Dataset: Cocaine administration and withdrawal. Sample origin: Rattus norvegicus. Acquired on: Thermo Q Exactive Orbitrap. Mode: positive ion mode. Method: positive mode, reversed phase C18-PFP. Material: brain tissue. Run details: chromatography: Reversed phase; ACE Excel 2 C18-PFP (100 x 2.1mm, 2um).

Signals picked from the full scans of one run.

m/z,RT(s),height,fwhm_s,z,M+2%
177.0,33,5.5e4,4,-,-
429.7,33,5.1e4,2,-,-
513.2,33,4.8e4,3,-,-
348.4,33,4.8e4,3,-,-
460.2,33,4.7e4,6,-,-
417.8,33,4.4e4,3,-,-
318.6,33,4.2e4,3,-,-
486.5,33,4.1e4,4,-,-
543.4,33,4.1e4,2,-,-
932.4,33,4.0e4,3,-,-
497.8,33,3.9e4,3,-,-
468.3,33,3.9e4,3,-,-
467.5,33,3.7e4,2,-,-
549.8,33,3.6e4,2,-,-
760.8,33,3.4e4,4,-,-
769.3,33,3.4e4,5,-,-
438.3,33,3.3e4,3,-,-
439.2,33,3.3e4,3,-,-
488.2,33,3.2e4,6,-,-
161.1,34,6.5e4,6,-,-
305.6,34,5.9e4,3,-,-
303.8,34,5.9e4,4,-,-
286.7,34,4.9e4,4,-,-
332.1,34,4.3e4,3,-,-
424.6,34,4.0e4,3,-,-
416.0,34,3.9e4,4,-,-
521.7,34,3.8e4,3,-,-
565.2,34,3.6e4,3,-,-
501.0,34,3.2e4,2,-,-
234.0,34,1.4e5,4,-,-
402.5,34,1.0e5,4,-,-
642.9,34,7.7e4,3,-,-
557.9,34,4.9e4,5,-,-
609.0,34,4.8e4,3,-,-
466.3,34,4.4e4,3,-,-
428.9,34,4.4e4,4,-,-
302.9,34,4.2e4,3,-,-
722.7,34,4.1e4,2,-,-
431.7,34,3.6e4,3,-,-
458.0,34,3.5e4,3,-,-
215.2,35,1.0e5,2,-,-
484.3,35,4.3e4,4,-,-
467.1,35,3.7e4,3,-,-
483.2,35,3.3e4,3,-,-
302.0,35,3.1e4,6,-,-
183.1,35,7.6e4,3,-,-
237.0,35,5.9e4,5,-,-
372.8,35,4.8e4,1,-,-
173.1,35,3.7e4,2,-,-
602.8,35,3.5e4,2,-,-
638.4,35,3.3e4,3,-,-
726.8,35,3.3e4,5,-,-
388.9,35,3.3e4,2,-,-
171.0,36,7.2e4,4,-,-
755.8,36,4.3e4,6,-,-
524.8,36,3.9e4,4,-,-
592.7,36,3.4e4,3,-,-
298.3,36,3.4e4,3,-,-
842.9,36,3.4e4,2,-,-
708.9,36,3.0e4,4,-,-
662.0,36,4.5e4,4,-,-
640.9,36,3.9e4,2,-,-
571.0,36,3.5e4,5,-,-
508.9,36,3.4e4,4,-,-
561.9,36,3.2e4,3,-,-
168.4,36,1.2e5,3,-,-
646.6,36,1.1e5,2,1,-
159.1,36,8.8e4,3,-,-
504.0,36,6.8e4,2,-,-
698.6,36,6.7e4,4,-,-
664.7,36,6.2e4,2,-,-
614.4,36,6.0e4,4,-,-
798.9,36,5.5e4,3,-,-
682.7,36,5.4e4,3,-,-
809.4,36,4.5e4,3,-,-
705.9,36,4.4e4,4,-,-
542.9,36,4.3e4,4,-,-
846.0,36,3.3e4,2,-,-
751.1,36,3.2e4,4,-,-
760.1,36,3.2e4,2,-,-
696.0,36,3.2e4,2,-,-
772.8,36,3.2e4,4,-,-
410.8,37,1.3e5,2,-,-
662.7,37,1.2e5,2,-,-
594.7,37,1.0e5,2,1,-
546.7,37,8.8e4,2,1,-
223.1,37,8.7e4,2,-,-
730.7,37,8.6e4,1,-,-
678.8,37,8.0e4,2,1,-
375.0,37,7.8e4,3,-,-
512.7,37,6.7e4,3,-,-
814.5,37,6.4e4,4,-,-
619.9,37,6.2e4,4,-,-
596.7,37,6.2e4,3,-,-
451.9,37,6.1e4,3,-,-
782.6,37,5.6e4,3,-,-
687.7,37,5.6e4,4,1,-
916.4,37,4.7e4,3,-,-
360.9,37,4.6e4,2,-,-
982.5,37,4.6e4,3,-,-
